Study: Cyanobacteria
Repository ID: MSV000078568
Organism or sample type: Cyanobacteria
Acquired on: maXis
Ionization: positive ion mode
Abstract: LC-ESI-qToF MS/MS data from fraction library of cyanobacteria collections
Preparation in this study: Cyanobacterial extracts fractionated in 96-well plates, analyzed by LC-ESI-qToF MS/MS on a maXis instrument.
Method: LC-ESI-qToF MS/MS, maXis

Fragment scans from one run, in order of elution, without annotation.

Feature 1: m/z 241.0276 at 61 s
strong (>30%): 162.9726
medium (5-30%): 117.0886 141.0002 148.8128 153.9514 162.9372 163.9594 164.9745 165.8994 169.1262 172.9751 180.9845 181.9926 182.9780 198.9654 198.9959 203.9984 211.9554

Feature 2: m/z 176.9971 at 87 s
strong (>30%): 97.9942 101.0025 106.9988 116.0041 137.0000 146.0071
medium (5-30%): 90.9476 99.9887 108.9940 115.0056 125.0087 134.9542 136.9218 138.0019 139.0056 144.9861 145.9792 147.0029

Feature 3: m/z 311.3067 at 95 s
strong (>30%): 95.0892 158.9626 161.0896 163.1112 173.9933 178.9441 185.1050 230.9695 231.9713 232.9208 257.9157 260.9958 262.8830 266.9734 272.1383 283.0550 307.9333 309.2444

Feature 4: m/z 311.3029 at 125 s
strong (>30%): 154.9387 161.0964 162.9936 199.1488 214.9158 217.9984 218.9778 230.9082 230.9838 233.1114 240.9817 257.2383 272.9888 275.1597 309.2555

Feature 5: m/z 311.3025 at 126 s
strong (>30%): 137.9714 140.9297 140.9770 141.1235 168.9330 207.0004 235.0481 235.9703 236.9005 248.9953 252.9482 254.9713 256.1801 268.1028 271.9873 289.0757 309.1358 309.2346

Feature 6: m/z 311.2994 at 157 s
strong (>30%): 146.0723 167.1778 188.9704 200.2503 214.9879 215.0434 232.9651 248.9746 266.9790 267.1416 275.2813 277.1431 290.8911 291.2000 292.0869 309.2390

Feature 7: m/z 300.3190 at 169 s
strong (>30%): 103.0597 139.0032 140.1442 141.1486 162.9740 163.0768 163.9877 164.1203 165.0597 173.1269 205.1459 213.0466 219.0999 221.1087 239.2345 239.9847 240.9867 241.0494

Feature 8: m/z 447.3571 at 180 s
strong (>30%): 171.0930 177.0152 193.0817 206.9993 225.1175 225.9782 226.0410 237.1383 242.9247 271.7271 341.1554 344.2090 351.1433 355.1519 359.1228 389.1257 402.8174 445.2138

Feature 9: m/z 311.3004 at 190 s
strong (>30%): 108.0552 133.0638 136.9712 142.0903 182.1636 205.1219 213.0600 230.8794 231.1334 233.1160 234.9700 249.1787 250.9597 257.1728 265.1765 285.0988 293.1716 302.7197

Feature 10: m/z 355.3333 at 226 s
strong (>30%): 95.0505 134.9880 152.9527 181.1159 207.9740 213.1365 219.9353 223.1279 276.8817 278.9849 280.8925 289.1394 303.0778 335.2132 345.6544 347.2099 353.1875 353.2770

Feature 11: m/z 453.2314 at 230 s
strong (>30%): 150.9512 151.0735 183.0276 214.9939 255.1072 259.9898 311.1783 318.9698 330.0961 347.0579 389.0280 391.9102 394.2101 409.9498 432.9005 439.2162 449.6824 451.2408

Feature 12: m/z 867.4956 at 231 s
strong (>30%): 453.1642
medium (5-30%): 348.3194 414.9162 437.1901 442.5210 451.2831 451.3338 454.1700 455.1672 456.1662 501.1233 530.9993 549.9185 554.9508 612.7396 768.9453 787.2282 810.5624
